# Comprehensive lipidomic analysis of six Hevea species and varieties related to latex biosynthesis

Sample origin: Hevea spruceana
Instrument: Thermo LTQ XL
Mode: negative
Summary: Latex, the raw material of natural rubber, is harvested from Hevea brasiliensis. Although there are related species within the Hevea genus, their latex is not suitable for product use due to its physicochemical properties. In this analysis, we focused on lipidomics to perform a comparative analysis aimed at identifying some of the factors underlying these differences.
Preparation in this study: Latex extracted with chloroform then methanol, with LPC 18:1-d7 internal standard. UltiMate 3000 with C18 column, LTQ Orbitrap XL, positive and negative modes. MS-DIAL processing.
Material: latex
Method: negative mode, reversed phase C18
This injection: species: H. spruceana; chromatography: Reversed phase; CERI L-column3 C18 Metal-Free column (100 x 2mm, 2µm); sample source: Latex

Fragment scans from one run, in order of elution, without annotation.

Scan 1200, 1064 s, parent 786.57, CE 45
108.75,42;
118.37,39;
118.60,35;
121.57,36;
139.94,34;
144.10,35;
160.61,40;
169.72,33;
254.39,34;
272.76,33;
400.88,34;
659.71,41;
697.71,45;
740.57,100

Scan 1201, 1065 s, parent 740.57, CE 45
106.29,7;
112.43,7;
131.66,8;
136.77,9;
181.91,9;
303.16,10;
456.75,8;
719.85,8;
740.57,100

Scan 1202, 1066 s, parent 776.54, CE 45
128.23,17;
145.43,18;
147.90,18;
214.49,19;
228.96,18;
230.04,25;
232.31,18;
268.75,17;
279.02,19;
351.11,19;
590.12,20;
624.58,19;
687.17,18;
776.54,100

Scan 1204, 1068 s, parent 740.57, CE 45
107.00,8;
128.99,7;
139.23,9;
161.91,9;
184.83,8;
308.18,8;
364.09,8;
367.44,8;
408.90,8;
560.51,19;
606.45,9;
610.52,7;
627.79,8;
740.57,100

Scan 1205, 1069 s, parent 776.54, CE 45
107.07,24;
148.50,26;
179.13,23;
208.91,23;
253.47,23;
354.07,22;
357.56,23;
377.06,22;
394.57,23;
514.56,22;
552.28,25;
571.66,24;
740.58,40;
776.54,100

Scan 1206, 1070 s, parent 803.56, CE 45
102.74,47;
134.65,49;
194.80,50;
217.52,44;
218.42,45;
231.31,47;
242.52,46;
282.26,46;
311.60,46;
486.99,45;
560.91,46;
606.74,44;
716.79,47;
803.57,100

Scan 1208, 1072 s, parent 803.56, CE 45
107.09,47;
111.16,49;
129.36,52;
137.24,48;
162.34,50;
186.27,51;
222.41,52;
407.75,48;
447.65,53;
603.10,52;
694.49,55;
776.67,53;
791.48,53;
803.56,100

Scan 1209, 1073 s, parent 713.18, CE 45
114.12,42;
124.86,57;
152.78,57;
168.80,51;
215.53,53;
239.35,49;
324.70,45;
374.54,43;
549.60,47;
615.33,54;
646.52,47;
713.17,100

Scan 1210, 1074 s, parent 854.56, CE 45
115.20,96;
122.32,86;
126.66,81;
150.32,100;
168.96,88;
182.88,84;
217.50,93;
246.25,81;
281.75,85;
296.91,89;
314.34,87;
324.05,83;
390.37,94;
508.67,97

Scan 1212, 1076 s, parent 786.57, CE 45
104.35,81;
123.88,84;
145.55,90;
153.28,96;
180.29,89;
195.57,100;
205.37,85;
230.07,86;
333.43,98;
406.67,91;
440.47,98;
567.67,97;
621.95,79;
740.02,97

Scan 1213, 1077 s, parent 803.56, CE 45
111.30,67;
127.34,61;
131.22,68;
141.92,86;
170.67,100;
181.52,74;
182.72,77;
198.55,78;
220.38,90;
384.84,69;
484.47,83;
537.50,81;
646.88,80;
710.21,84

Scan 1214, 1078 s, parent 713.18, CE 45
101.46,28;
107.98,27;
117.31,24;
161.59,24;
164.65,25;
229.26,24;
233.82,25;
303.91,31;
327.10,24;
475.43,24;
536.66,27;
615.37,28;
669.19,44;
713.18,100

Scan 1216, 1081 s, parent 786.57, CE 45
112.21,83;
123.62,75;
143.65,86;
144.64,93;
167.01,87;
196.96,81;
201.24,80;
243.78,78;
307.82,85;
331.38,85;
332.23,76;
380.15,90;
619.99,100;
702.57,75

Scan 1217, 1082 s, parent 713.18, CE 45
103.95,31;
131.40,30;
164.42,35;
221.70,32;
242.39,29;
249.65,32;
267.02,29;
306.96,30;
448.11,33;
468.90,30;
526.22,29;
665.60,29;
669.19,47;
713.18,100

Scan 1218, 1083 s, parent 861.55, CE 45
125.19,46;
141.41,54;
150.49,62;
158.06,57;
169.63,52;
176.54,48;
187.44,50;
229.46,59;
241.67,49;
295.52,45;
470.48,54;
541.65,47;
542.53,52;
861.55,100

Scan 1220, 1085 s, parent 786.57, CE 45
107.43,84;
110.83,78;
132.23,91;
142.39,75;
156.87,96;
163.99,100;
227.51,95;
229.49,78;
232.27,75;
281.51,78;
411.61,82;
570.63,91;
688.15,76;
767.29,87

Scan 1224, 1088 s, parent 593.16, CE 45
102.24,34;
103.99,34;
105.17,34;
107.19,36;
124.77,32;
130.36,36;
144.07,39;
168.32,36;
278.53,38;
294.50,37;
354.55,38;
361.96,35;
559.75,35;
593.16,100

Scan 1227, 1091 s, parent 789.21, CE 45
104.34,27;
110.15,27;
177.65,30;
199.48,26;
235.52,26;
316.04,36;
317.41,29;
413.42,28;
454.78,27;
456.17,25;
621.88,38;
651.78,30;
759.62,29;
789.22,100

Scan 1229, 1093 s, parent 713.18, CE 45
139.28,24;
143.77,27;
159.38,24;
165.23,26;
182.32,25;
211.89,28;
245.38,25;
293.98,24;
383.11,25;
578.40,25;
654.02,29;
669.19,50;
672.24,26;
713.18,100

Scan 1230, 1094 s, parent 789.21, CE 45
109.04,22;
129.00,24;
199.58,24;
223.93,23;
236.82,24;
313.43,27;
323.30,25;
349.87,23;
505.83,29;
590.00,21;
720.49,21;
745.39,20;
747.77,24;
789.21,100

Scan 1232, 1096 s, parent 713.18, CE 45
100.75,23;
104.90,20;
112.17,21;
149.36,23;
213.64,21;
223.68,26;
305.08,23;
309.89,24;
460.26,26;
552.22,27;
596.58,23;
605.48,24;
703.68,23;
713.18,100

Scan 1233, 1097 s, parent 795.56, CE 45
105.37,71;
121.11,64;
126.07,67;
135.68,63;
140.48,66;
162.74,70;
173.16,64;
180.53,62;
225.99,73;
345.80,65;
450.36,67;
578.54,69;
707.83,77;
795.56,100

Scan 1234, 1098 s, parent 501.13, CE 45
106.83,52;
115.84,44;
117.04,40;
123.19,42;
209.41,44;
215.20,44;
224.77,42;
248.97,44;
277.92,49;
390.31,50;
390.34,49;
410.18,43;
489.86,48;
501.13,100

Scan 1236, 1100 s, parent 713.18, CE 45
131.82,23;
158.73,24;
219.04,21;
301.74,20;
370.85,28;
427.09,23;
547.38,23;
588.30,23;
669.19,42;
713.17,100

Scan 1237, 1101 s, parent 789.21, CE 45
114.72,27;
123.35,26;
126.24,26;
126.24,26;
139.43,26;
263.04,36;
526.60,27;
542.05,26;
715.31,31;
761.93,28;
789.21,100

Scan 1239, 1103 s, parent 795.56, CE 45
146.01,39;
184.87,39;
205.65,36;
218.02,55;
226.25,40;
267.87,41;
289.75,38;
319.38,37;
396.77,42;
521.07,45;
572.40,41;
615.29,43;
621.87,44;
795.56,100

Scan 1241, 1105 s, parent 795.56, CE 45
108.94,36;
124.97,34;
127.60,36;
171.10,40;
335.71,40;
386.79,35;
519.18,34;
589.04,38;
795.56,100

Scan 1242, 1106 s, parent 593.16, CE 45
110.77,28;
111.10,32;
128.22,27;
135.49,30;
138.38,33;
145.85,26;
152.67,33;
181.50,26;
183.21,27;
188.49,28;
254.95,29;
296.67,27;
400.61,28;
593.16,100

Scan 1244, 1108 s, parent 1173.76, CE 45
105.65,40;
119.26,38;
130.46,43;
137.22,39;
232.17,39;
312.95,38;
315.85,42;
424.98,37;
542.64,47;
542.77,39;
602.45,39;
956.57,45;
1129.31,100;
1173.78,77

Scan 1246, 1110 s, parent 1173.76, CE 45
107.27,42;
115.41,43;
148.26,48;
185.48,51;
193.25,42;
217.85,40;
316.65,40;
345.41,42;
386.74,49;
469.70,48;
544.25,52;
814.06,41;
1001.11,44;
1173.78,100

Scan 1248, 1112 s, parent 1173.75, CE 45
117.91,74;
127.77,90;
150.77,73;
166.19,80;
166.26,80;
225.67,82;
236.59,92;
336.04,84;
386.77,78;
437.45,100;
599.23,90;
605.57,78;
980.33,82;
1129.35,100

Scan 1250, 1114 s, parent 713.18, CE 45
130.60,23;
147.70,20;
152.87,20;
163.71,18;
166.02,20;
188.70,20;
279.53,21;
406.60,19;
471.02,23;
519.32,21;
524.11,25;
540.82,20;
691.94,24;
713.18,100

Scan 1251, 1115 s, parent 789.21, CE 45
106.46,28;
162.41,29;
172.34,29;
194.77,24;
198.17,29;
223.90,22;
241.60,24;
247.69,29;
301.39,26;
420.16,24;
475.57,25;
789.21,100

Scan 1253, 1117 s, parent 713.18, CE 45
111.80,25;
148.49,26;
167.51,26;
188.17,25;
199.23,24;
264.59,27;
268.40,23;
279.88,22;
481.29,23;
582.61,23;
642.71,23;
655.59,23;
669.19,42;
713.18,100

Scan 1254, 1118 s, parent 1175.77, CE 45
101.30,12;
132.07,11;
369.34,12;
407.28,11;
414.15,13;
513.48,11;
573.70,14;
646.78,12;
781.28,11;
957.62,28;
1008.62,13;
1043.81,12;
1106.12,15;
1175.78,100

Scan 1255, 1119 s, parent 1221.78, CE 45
112.16,94;
119.96,76;
198.66,89;
298.38,75;
323.81,76;
423.42,84;
478.06,100;
501.17,76;
516.75,86;
526.99,77;
720.00,79;
948.52,82;
1129.22,95;
1141.78,81

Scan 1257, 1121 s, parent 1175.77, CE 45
106.03,7;
131.31,7;
205.16,8;
215.35,7;
225.86,7;
254.14,7;
521.28,9;
738.84,6;
739.44,17;
928.44,7;
957.61,25;
1021.19,7;
1129.33,9;
1175.78,100

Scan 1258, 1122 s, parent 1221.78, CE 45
113.44,72;
128.98,81;
135.67,63;
137.28,61;
162.09,64;
239.98,65;
391.31,67;
545.02,63;
613.87,77;
623.63,84;
641.88,65;
798.04,65;
939.41,65;
1129.33,100

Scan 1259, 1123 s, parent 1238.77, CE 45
113.80,75;
132.00,75;
185.97,69;
215.70,70;
263.32,100;
418.55,72;
526.72,68;
782.01,79;
890.59,67;
1019.17,82;
1129.33,81;
1155.68,79;
1221.48,89;
1230.93,84

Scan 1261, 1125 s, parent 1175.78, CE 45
133.43,6;
169.56,6;
363.58,6;
384.66,7;
422.38,7;
426.76,7;
635.73,7;
713.30,7;
739.46,13;
778.12,7;
828.10,7;
957.61,23;
1129.32,10;
1175.78,100

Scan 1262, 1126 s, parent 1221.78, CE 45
127.63,95;
152.52,97;
153.94,96;
202.44,95;
317.97,93;
327.09,94;
503.05,97;
660.04,92;
690.52,95;
786.14,91;
992.66,94;
1054.04,100;
1125.87,91;
1192.15,92

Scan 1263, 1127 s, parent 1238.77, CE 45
103.25,82;
152.82,90;
171.29,89;
209.24,80;
215.46,76;
282.74,75;
333.75,86;
421.40,79;
462.69,91;
567.68,75;
629.01,100;
734.82,77;
1066.99,76;
1105.99,84

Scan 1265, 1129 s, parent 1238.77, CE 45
110.88,68;
122.14,73;
134.18,75;
145.59,81;
209.07,68;
270.10,70;
506.26,70;
728.18,74;
801.10,76;
836.38,70;
891.00,74;
917.78,71;
1129.35,100;
1212.12,70

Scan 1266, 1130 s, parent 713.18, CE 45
120.93,22;
124.40,20;
125.56,22;
168.16,23;
221.40,20;
292.97,24;
346.41,21;
372.06,25;
406.72,22;
491.83,23;
616.37,20;
631.20,24;
669.19,26;
713.18,100

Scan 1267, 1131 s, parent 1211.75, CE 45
102.41,72;
133.66,81;
146.58,81;
215.14,75;
228.08,90;
344.26,83;
367.75,100;
378.42,86;
619.17,83;
632.69,75;
731.37,100;
1106.13,77

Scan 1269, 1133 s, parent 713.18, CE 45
133.38,24;
160.06,23;
169.46,26;
190.67,23;
194.68,21;
203.43,24;
226.06,22;
257.36,24;
362.45,30;
644.25,25;
669.19,31;
713.18,100

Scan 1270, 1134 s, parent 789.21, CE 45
109.58,23;
110.03,21;
120.13,24;
151.59,23;
154.60,23;
158.80,21;
252.21,25;
264.00,21;
276.23,23;
366.36,21;
501.21,24;
527.86,27;
534.92,23;
789.21,100

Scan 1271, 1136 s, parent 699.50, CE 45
105.77,87;
108.47,75;
109.00,81;
125.13,81;
162.44,87;
211.99,74;
216.99,85;
257.13,95;
273.69,79;
283.27,100;
412.38,86;
513.43,76;
650.32,92;
692.53,86

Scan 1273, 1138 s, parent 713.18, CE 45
115.33,27;
117.28,33;
143.83,31;
146.11,31;
247.77,32;
327.04,30;
359.69,28;
419.71,26;
429.24,29;
491.24,26;
505.53,33;
571.14,30;
669.58,27;
713.18,100

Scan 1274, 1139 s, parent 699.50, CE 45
147.03,70;
186.16,79;
239.32,68;
244.81,69;
254.58,66;
264.59,83;
288.00,65;
302.78,80;
318.84,74;
325.34,66;
417.37,69;
435.99,67;
498.81,73;
699.50,100

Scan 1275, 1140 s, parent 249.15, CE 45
100.17,73;
124.99,61;
141.35,72;
143.12,77;
171.79,74;
181.28,71;
187.13,75;
192.42,74;
222.83,83;
249.15,100

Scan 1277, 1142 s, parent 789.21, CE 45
115.40,17;
140.47,19;
145.67,19;
180.92,17;
189.17,19;
202.97,24;
287.08,21;
346.58,21;
351.45,23;
428.40,19;
667.07,22;
787.15,19;
789.21,100

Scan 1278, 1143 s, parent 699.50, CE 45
112.06,54;
167.50,42;
174.98,42;
244.28,48;
267.50,48;
480.97,45;
539.50,44;
544.32,38;
570.80,42;
612.59,40;
699.49,100

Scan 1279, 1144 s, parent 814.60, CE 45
109.32,76;
110.02,100;
179.91,73;
193.72,77;
200.12,82;
246.90,72;
314.35,85;
365.65,73;
365.79,78;
508.07,79;
740.76,80

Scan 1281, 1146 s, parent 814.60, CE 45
105.81,94;
106.62,94;
139.41,81;
190.65,87;
215.64,79;
233.30,77;
236.10,82;
255.19,83;
286.69,90;
295.27,85;
341.74,90;
369.31,95;
410.55,100;
580.83,90

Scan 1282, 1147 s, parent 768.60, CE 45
118.68,68;
123.34,70;
169.16,60;
186.85,77;
226.67,64;
341.44,72;
346.09,62;
409.54,66;
428.85,66;
526.64,66;
575.23,64;
736.60,65;
742.13,61;
768.60,100

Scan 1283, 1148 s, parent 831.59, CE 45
101.55,96;
127.31,93;
130.97,93;
152.04,88;
160.70,92;
192.02,100;
283.31,96;
514.17,86;
580.42,92;
583.15,82;
733.41,89;
739.61,86

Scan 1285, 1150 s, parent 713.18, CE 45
102.93,33;
103.27,27;
103.57,28;
120.64,29;
134.63,28;
152.20,30;
186.02,30;
197.86,27;
252.11,28;
280.01,28;
365.93,29;
382.84,28;
467.39,32;
713.18,100

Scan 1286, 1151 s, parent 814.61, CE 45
101.46,80;
109.55,87;
109.73,77;
112.16,81;
130.22,82;
199.55,100;
216.11,75;
226.25,89;
242.46,81;
268.84,90;
269.55,88;
347.65,90;
372.02,81;
540.36,92

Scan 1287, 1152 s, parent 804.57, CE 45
129.36,90;
155.82,85;
158.49,98;
197.91,82;
199.80,86;
248.97,93;
261.95,88;
315.62,87;
461.48,84;
510.55,94;
542.03,84;
564.33,100;
584.85,90;
661.73,88

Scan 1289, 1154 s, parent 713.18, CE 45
125.44,24;
152.97,25;
168.80,27;
170.49,26;
172.82,30;
208.82,31;
217.88,31;
282.30,26;
327.12,29;
339.13,24;
379.41,25;
392.43,25;
538.23,25;
713.18,100

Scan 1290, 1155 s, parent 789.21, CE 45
100.88,28;
113.15,26;
147.61,27;
203.72,25;
207.64,27;
242.29,29;
279.06,29;
327.98,27;
328.79,27;
336.80,27;
551.08,27;
636.16,35;
640.81,26;
789.22,100

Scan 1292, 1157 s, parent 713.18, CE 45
107.17,31;
123.83,24;
175.56,28;
209.62,28;
227.45,26;
245.98,24;
387.91,29;
404.89,26;
459.09,29;
588.96,29;
629.67,27;
669.18,41;
706.07,29;
713.18,100

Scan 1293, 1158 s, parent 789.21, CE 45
139.72,24;
168.86,21;
169.43,23;
202.35,22;
215.67,22;
258.77,25;
423.57,24;
627.19,23;
789.21,100

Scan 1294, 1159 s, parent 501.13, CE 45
145.07,24;
168.81,20;
196.14,22;
197.86,22;
201.21,20;
245.62,22;
320.66,21;
421.32,29;
478.03,23;
501.13,100

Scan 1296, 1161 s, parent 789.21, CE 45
150.56,24;
171.41,26;
193.49,22;
246.13,22;
250.31,26;
286.24,20;
295.18,24;
368.88,23;
373.34,21;
450.65,23;
513.19,26;
634.69,25;
766.94,22;
789.21,100

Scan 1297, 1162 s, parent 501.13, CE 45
108.71,23;
126.24,29;
129.91,21;
146.47,22;
148.07,20;
166.48,20;
230.30,23;
233.90,24;
252.15,22;
353.01,24;
386.20,20;
442.61,25;
475.70,24;
501.13,100

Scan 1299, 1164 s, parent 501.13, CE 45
119.65,22;
141.16,17;
141.16,16;
176.14,19;
223.88,22;
247.78,21;
278.83,20;
341.52,20;
409.33,20;
419.74,18;
501.14,100

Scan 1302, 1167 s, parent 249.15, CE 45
100.10,87;
100.74,83;
102.97,87;
109.20,76;
116.34,94;
118.59,90;
145.87,100;
149.32,76;
151.54,95;
165.89,82;
184.64,77;
208.40,84;
213.96,93;
249.15,100

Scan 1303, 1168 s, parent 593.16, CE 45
100.60,29;
103.75,27;
114.46,24;
131.50,29;
140.20,28;
182.39,30;
224.72,28;
259.98,30;
287.52,39;
334.23,40;
342.78,28;
428.94,26;
569.05,29;
593.16,100

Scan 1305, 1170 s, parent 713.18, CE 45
115.96,21;
119.64,19;
130.16,22;
130.89,21;
158.68,21;
160.76,19;
183.05,26;
184.04,20;
407.35,20;
419.77,23;
446.98,20;
669.20,24;
670.20,21;
713.18,100

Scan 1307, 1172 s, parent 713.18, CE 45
117.40,24;
126.98,25;
128.71,21;
132.71,23;
139.60,26;
164.97,27;
165.17,22;
165.44,25;
406.52,28;
408.12,25;
552.10,28;
553.90,24;
669.19,46;
713.18,100

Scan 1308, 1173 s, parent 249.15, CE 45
103.02,96;
113.64,80;
119.45,100;
121.97,84;
144.82,97;
147.97,81;
153.18,89;
160.19,83;
170.03,76;
177.64,87

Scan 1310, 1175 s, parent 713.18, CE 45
104.47,29;
109.47,29;
121.87,30;
132.06,28;
164.81,29;
191.62,30;
248.17,30;
360.11,32;
371.13,31;
377.66,31;
585.44,34;
669.19,58;
669.46,29;
713.18,100

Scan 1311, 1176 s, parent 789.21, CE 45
115.02,24;
129.89,25;
199.94,21;
205.61,23;
220.93,23;
337.05,23;
459.85,21;
619.00,26;
683.48,22;
683.67,23;
721.73,20;
732.84,21;
757.28,25;
789.21,100

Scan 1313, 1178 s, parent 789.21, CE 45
106.23,21;
113.48,20;
116.37,19;
126.72,20;
147.25,19;
180.16,18;
199.37,20;
210.04,18;
257.29,23;
314.95,20;
492.15,22;
503.29,22;
754.77,24;
789.21,100

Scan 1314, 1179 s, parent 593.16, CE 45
100.68,44;
123.88,51;
127.60,44;
139.73,47;
160.86,46;
170.17,43;
187.64,52;
198.47,50;
202.09,51;
389.94,44;
408.03,42;
428.54,47;
480.91,51;
593.17,100

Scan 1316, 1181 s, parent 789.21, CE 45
104.62,20;
114.88,24;
117.05,23;
132.73,20;
133.96,21;
151.95,20;
156.83,21;
168.20,22;
257.35,24;
350.95,22;
494.01,24;
499.35,20;
750.05,21;
789.21,100

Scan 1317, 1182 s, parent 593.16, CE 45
111.66,45;
112.71,47;
120.78,44;
180.90,44;
185.60,43;
212.80,47;
214.13,50;
236.83,50;
267.32,46;
271.79,45;
309.94,45;
386.57,47;
584.60,47;
593.16,100

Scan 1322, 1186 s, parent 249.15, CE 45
101.36,34;
101.46,35;
109.78,49;
122.46,43;
133.58,38;
184.29,38;
192.92,37;
205.65,38;
243.02,34;
249.15,100

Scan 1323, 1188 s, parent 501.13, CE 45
103.06,28;
112.76,28;
127.94,34;
134.31,24;
149.12,29;
188.18,27;
192.76,29;
251.68,29;
390.76,30;
402.66,30;
501.13,100

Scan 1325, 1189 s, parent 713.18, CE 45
104.91,23;
124.96,23;
153.04,22;
180.59,21;
185.92,23;
198.23,25;
228.73,20;
391.02,26;
460.47,22;
492.32,25;
558.93,21;
669.21,36;
703.86,25;
713.18,100

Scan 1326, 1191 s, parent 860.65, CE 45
125.00,84;
125.19,80;
136.28,88;
153.28,88;
193.28,96;
255.93,85;
286.59,81;
306.02,81;
321.01,100;
397.49,83;
447.21,81;
565.77,83;
671.83,87;
680.63,88

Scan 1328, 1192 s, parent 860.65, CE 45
119.61,89;
128.43,91;
130.43,90;
135.09,87;
140.39,90;
158.06,81;
194.43,96;
196.90,82;
203.94,100;
254.21,98;
257.79,83;
298.80,83;
308.99,93;
620.70,85

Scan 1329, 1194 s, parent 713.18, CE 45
110.16,32;
123.70,31;
128.37,31;
139.87,31;
145.98,31;
186.01,32;
192.33,29;
208.24,29;
555.00,39;
556.19,31;
669.18,69;
713.18,100

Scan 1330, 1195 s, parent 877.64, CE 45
107.27,82;
112.86,62;
128.11,64;
128.38,75;
144.83,71;
205.93,80;
216.99,88;
231.92,67;
266.12,100;
287.67,67;
348.12,76;
691.35,65

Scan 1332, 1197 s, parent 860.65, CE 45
120.52,89;
133.35,82;
148.26,80;
196.45,85;
210.02,85;
217.89,90;
297.38,100;
312.96,82;
338.09,97;
378.65,100;
532.19,94;
541.38,83;
686.91,83;
781.66,92

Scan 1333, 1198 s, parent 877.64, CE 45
116.12,61;
122.66,52;
124.43,60;
169.27,65;
187.24,59;
245.69,67;
252.40,54;
266.44,73;
349.76,56;
422.82,62;
519.75,64;
540.06,60;
666.98,55;
877.63,100

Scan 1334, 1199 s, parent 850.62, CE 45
109.98,43;
119.91,42;
122.91,39;
123.09,41;
133.72,42;
211.51,44;
218.45,48;
224.50,44;
298.16,49;
361.02,47;
363.13,46;
850.61,100

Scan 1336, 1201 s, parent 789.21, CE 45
101.75,20;
112.87,19;
114.72,21;
133.81,18;
206.97,21;
219.94,18;
241.13,19;
256.53,19;
357.39,19;
568.65,24;
579.93,25;
643.80,18;
657.45,21;
789.21,100

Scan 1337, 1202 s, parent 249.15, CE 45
102.45,75;
103.36,84;
111.71,79;
115.61,90;
121.83,90;
123.35,95;
124.40,90;
125.11,87;
147.45,81;
174.98,78;
190.37,100;
227.17,86
